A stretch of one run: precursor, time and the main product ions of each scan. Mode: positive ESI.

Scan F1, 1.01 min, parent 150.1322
93.071;797 105.072;1081 107.045;702 107.074;716 116.929;716 119.069;460 120.080;2824 122.094;1311
124.972;878 134.095;3879 134.940;716 135.103;9999 136.107;1351 148.109;878

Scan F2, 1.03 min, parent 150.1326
91.054;698 92.050;1531 94.066;1008 106.065;1821 107.072;833 109.085;1008 119.074;1085 120.080;4360
121.085;3003 122.024;1066 124.918;620 132.076;892 134.096;4807 134.953;853 135.103;9999 135.133;756
135.179;504 136.107;1996

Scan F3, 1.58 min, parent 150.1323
107.073;1964 107.085;1250 115.056;821 116.055;768 116.932;1161 117.930;1000 118.073;1089 120.083;947
121.083;1161 122.088;643 132.081;1161 134.097;6874 134.939;1036 135.103;9999 136.106;1107 148.107;1161

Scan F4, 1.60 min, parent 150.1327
116.929;737 120.079;1056 121.085;1016 133.083;956 134.094;2710 134.177;458 134.944;1116 135.078;697
135.103;9999 136.106;1514 137.982;418 141.014;996

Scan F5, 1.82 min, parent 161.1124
72.007;1525 91.054;854 97.956;996 98.975;935 101.953;1118 102.046;1057 103.050;1057 115.053;7924
116.060;1321 116.970;894 117.064;2885 122.951;955 127.049;1280 128.045;1138 129.057;1402 129.896;1118
130.064;955 138.933;793 140.035;833 142.068;1016 142.976;1301 143.071;7802 144.078;9999 145.065;1199
145.085;3659 154.901;996 155.062;1830 156.057;833

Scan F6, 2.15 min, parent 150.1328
94.064;1516 115.052;1359 116.063;964 117.071;1083 120.081;2381 122.019;649 134.096;5195 134.166;571
134.943;1299 135.043;1004 135.103;9999 141.057;532 143.171;866

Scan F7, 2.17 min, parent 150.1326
94.064;1714 104.003;959 107.071;1388 116.934;1204 117.058;939 118.959;755 120.081;2347 122.017;1367
134.094;4265 135.104;9999 136.106;980 137.149;714 138.963;714 148.106;1041 148.126;857

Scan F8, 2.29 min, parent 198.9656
101.949;1087 116.933;942 120.947;1256 122.945;1305 128.947;1473 129.980;1160 131.973;1039 134.939;1328
138.949;2440 139.955;1256 140.953;2610 141.946;821 146.078;870 148.967;918 156.961;9999 158.968;3479
159.975;1883 160.910;942 160.968;991 168.961;1183 171.962;1232 174.973;3261 175.973;1691 176.979;3237
181.182;918 181.925;773 186.909;1135

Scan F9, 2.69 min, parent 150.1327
91.059;1092 98.968;738 105.070;769 107.079;523 115.937;554 116.927;923 118.058;815 120.081;2707
120.925;862 121.087;831 121.102;677 122.093;1293 124.075;785 134.095;4846 134.129;738 135.104;9999
136.108;1492 138.102;1046

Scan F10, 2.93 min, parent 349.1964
99.960;6436 111.079;5632 116.067;7582 120.086;8274 129.101;6896 134.094;6779 136.065;6779 137.074;6436
140.075;6436 155.037;6548 174.124;7127 175.116;5284 181.092;5632 183.087;8161 185.050;7700 186.099;6205
203.034;6318 217.091;6093 236.172;5514 241.128;6205 254.876;5975 255.098;4941 258.114;6436 269.015;5171
270.936;9999 274.121;6666 280.941;6205 310.915;5171

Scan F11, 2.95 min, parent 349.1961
101.943;6485 110.069;9861 120.079;6350 132.986;7024 136.014;4053 153.027;8513 161.032;6620 177.129;7974
184.093;7567 189.093;7836 196.068;9999 197.050;3649 201.150;4592 208.128;6755 213.040;4457 217.135;5538
226.118;6755 243.054;5404 251.068;4053 257.041;9591 277.012;4457 282.096;5673 286.839;5946 303.735;2973
305.103;4592 305.851;3783 329.799;3918 347.141;6755

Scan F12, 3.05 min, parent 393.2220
129.101;7999 130.089;7140 150.018;8284 159.988;9140 181.872;8140 188.974;7425 198.935;8569 218.913;7714
231.092;7714 231.113;7714 233.166;8569 238.124;7425 246.916;8425 260.913;9999 261.025;8140 262.168;7284
264.047;9859 266.861;7999 272.877;7855 278.119;7569 284.055;8140 290.121;8569 292.853;9429 298.138;7284
312.914;7284 327.158;8710 372.875;9140 382.789;7999

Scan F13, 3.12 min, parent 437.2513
116.066;5091 120.077;9999 129.063;4534 129.101;4630 149.943;4630 167.055;5091 186.140;7036 203.063;5091
208.062;6666 215.134;4813 228.152;5552 237.014;5648 239.086;5831 241.072;4721 253.106;4534 254.952;5369
256.180;4630 262.110;4904 266.908;4534 280.938;4813 288.125;5000 289.115;4721 308.974;7406 329.040;4813
343.680;5000 347.191;5182 350.826;5278 434.248;5648

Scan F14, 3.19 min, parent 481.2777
136.063;9999 159.085;6623 189.057;6392 192.062;7557 192.962;6276 212.022;6392 228.170;7090 252.138;6392
255.054;7557 269.868;6392 279.119;6974 283.147;6507 289.844;7673 324.095;7904 328.838;6623 329.832;6507
344.119;7557 344.366;6276 347.097;7090 361.129;7557 366.885;7557 376.203;6276 376.346;6276 378.875;6623
385.661;7788 398.158;6392 413.670;7437 448.239;6507

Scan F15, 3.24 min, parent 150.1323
91.051;406 95.069;502 106.063;443 115.058;568 117.065;723 119.072;1100 120.079;2783 133.087;406
134.097;3962 134.940;480 135.103;9999 136.106;1432

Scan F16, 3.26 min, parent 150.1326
91.054;508 94.068;591 98.956;480 106.065;425 107.074;942 118.066;443 120.080;1044 131.072;517
132.078;425 133.087;434 134.095;5058 134.941;406 135.104;9999 136.111;1321 136.934;572 139.953;499

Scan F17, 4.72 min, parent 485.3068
107.085;3310 123.037;4526 125.094;3444 156.137;4189 158.093;3444 159.103;3715 175.100;3784 197.073;3715
209.080;4121 219.134;3310 227.140;3513 237.143;3852 277.214;4797 295.157;3379 309.020;3986 314.205;6284
336.023;3715 342.858;4392 353.198;3444 356.094;3852 365.206;3715 376.141;3444 412.292;9999 430.290;8446
441.243;3581 483.258;3715 483.307;3444 485.300;4526

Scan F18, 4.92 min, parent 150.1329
106.069;478 107.070;464 119.074;569 120.080;1721 121.078;473 134.095;4480 135.103;9999 136.106;1180

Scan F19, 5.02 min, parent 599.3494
109.104;1374 123.116;1671 123.937;1374 133.098;1348 145.049;2129 183.175;3315 184.072;2237 184.175;2749
201.178;2021 232.024;1428 234.163;1321 238.185;1401 251.124;1752 257.209;9999 258.215;1590 266.991;1698
275.217;4150 277.224;1590 303.117;1590 330.146;1321 344.085;1294 345.234;1374 355.091;1321 413.160;1671
417.215;1644 417.264;1537 470.028;1805 596.301;1401

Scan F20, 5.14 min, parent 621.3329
142.942;3777 157.133;3331 191.065;4666 196.107;3851 223.126;4146 254.152;5776 269.126;3926 311.266;3331
348.043;3554 364.196;4666 391.219;3703 398.729;4369 401.085;4369 438.104;4592 438.892;4443 443.209;3405
459.253;5850 460.101;4146 463.201;3480 465.208;4220 502.744;3185 534.898;3331 545.216;4146 561.272;4000
565.367;3851 609.421;4072 617.648;3405 619.322;9999

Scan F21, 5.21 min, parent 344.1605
107.085;1643 109.107;1595 122.028;1761 135.119;2976 147.031;3476 156.035;8378 158.995;1691 160.068;1618
169.036;1595 182.092;2644 192.043;1857 198.029;1738 203.016;1929 219.053;1571 220.006;1786 220.057;1786
228.056;3381 239.059;1952 247.943;2309 261.030;2524 263.120;9999 270.924;1643 281.926;1833 293.054;6596
294.057;2690 311.058;5141 321.044;2095 335.137;1618

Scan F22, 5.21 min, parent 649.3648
99.080;1487 107.084;2348 121.097;1918 124.117;2306 131.085;1531 135.116;4526 136.128;1444 145.046;1509
147.116;3254 149.132;3188 159.120;3081 163.059;2176 167.140;1401 173.127;2091 187.154;2413 205.193;4633
215.177;7714 216.183;5151 218.198;1466 233.190;9999 234.190;3298 267.115;2348 307.226;2413 325.234;2607
326.233;2176 590.112;1551 607.281;1616 647.312;3210

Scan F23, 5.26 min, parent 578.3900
104.105;4953 111.044;1861 127.029;2113 132.099;2903 203.063;1703 213.892;1640 214.011;1987 263.168;2051
288.892;1672 307.115;1545 316.820;1514 344.081;1640 351.915;1861 365.183;1861 381.191;2556 392.172;1893
408.312;2461 421.976;1734 437.063;1987 447.253;2588 477.252;1609 478.815;2145 518.320;1703 549.155;1609
560.357;9999 561.354;2839 562.358;3091 563.342;1577

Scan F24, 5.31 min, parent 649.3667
94.068;1671 131.085;2549 135.116;4191 141.057;1699 145.049;1644 145.097;1726 147.043;1863 149.132;2411
158.958;1616 160.116;1506 161.125;1506 163.071;1999 163.155;1671 167.137;1671 177.134;1589 215.179;6244
233.190;9999 297.195;1699 303.198;1561 325.243;1999 393.261;1561 427.169;1589 463.871;1534 485.274;1616
487.112;1671 503.067;1506 591.259;2027 647.335;3398

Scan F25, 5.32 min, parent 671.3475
93.069;3314 96.088;3658 123.086;3143 131.082;3201 143.118;3085 145.046;3201 145.103;3713 149.096;3429
161.132;3258 169.100;5028 173.131;6228 187.146;6627 211.093;3372 213.167;5199 215.179;9999 220.143;3713
239.184;4571 240.180;3143 257.192;3314 273.229;3829 301.682;3314 344.152;4000 349.252;4116 358.200;3143
365.191;3658 400.930;3314 523.804;4171 577.198;3143

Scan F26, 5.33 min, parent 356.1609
95.080;1875 130.071;1875 131.000;4716 133.098;3266 134.073;1817 145.102;1817 147.028;4006 156.037;7983
158.996;2016 159.116;1903 174.069;2102 191.040;2756 196.105;3806 200.044;3322 201.009;2159 202.967;1960
219.017;3523 219.053;2927 228.052;6108 237.028;2983 237.061;5595 275.121;9999 277.124;3239 290.067;2046
293.049;4885 298.912;1817 311.066;4545 313.143;2927

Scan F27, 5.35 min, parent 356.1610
105.072;1927 119.082;3071 125.032;2079 130.998;3252 131.087;2951 140.026;2018 145.053;1988 152.020;2198
156.037;3584 158.997;3674 171.034;1958 175.153;1927 176.039;1958 177.005;4338 191.020;2741 192.957;2079
200.995;2169 203.108;2379 219.016;4216 228.059;3764 243.016;2079 245.025;2861 260.084;2259 275.121;9999
293.056;3313 294.057;3342 297.150;1958 331.149;3584

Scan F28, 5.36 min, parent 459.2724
123.114;7440 149.101;5931 157.083;6164 174.135;6978 183.079;6394 185.048;6978 190.147;7555 203.051;9999
205.021;8257 226.945;6627 229.066;7440 230.738;7555 232.152;6978 233.111;5347 239.129;6978 259.129;5232
311.385;5347 313.126;7440 355.215;5000 361.352;6860 369.202;7211 371.869;5232 386.173;5698 403.197;7677
415.201;5698 419.199;5698 440.169;5000 457.259;6279

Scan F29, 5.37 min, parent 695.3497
107.966;7182 184.126;9999 209.085;6334 295.126;7745 311.221;6197 323.194;7745 324.942;6334 348.103;9014
349.151;6619 353.141;9294 356.850;8451 367.149;6898 388.920;6898 393.230;7324 409.222;7040 422.967;5913
433.175;5913 435.248;6334 453.166;6197 460.239;7745 517.235;5771 517.285;6055 533.285;5913 534.311;8309
574.748;5492 579.122;8167 588.349;7603 595.525;7603

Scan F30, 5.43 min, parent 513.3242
105.069;3510 109.101;2639 119.085;2856 131.085;2480 133.103;2798 135.080;2480 135.116;3313 147.116;3630
151.110;2242 159.117;6152 161.132;4563 162.136;2739 163.147;3154 171.114;3452 173.133;3789 174.131;2202
175.148;7460 185.132;2500 189.126;2519 215.174;4443 231.176;2221 241.195;4306 249.148;2380 259.204;9999
260.208;2281 277.216;3134 351.252;2242 357.148;2341

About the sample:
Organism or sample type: Acropora yongei
Acquired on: maXis
Preparation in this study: Coral tissue extracted in 70% methanol, amitriptyline standard added, methanol blanks on 96-well plates; UPLC C18 with maXis Q-TOF, positive ESI, data-dependent MS/MS.
Sample: material: coral tissue extract; method: C18 UPLC, positive ESI, maXis Q-TOF; extract: 70% methanol
Title: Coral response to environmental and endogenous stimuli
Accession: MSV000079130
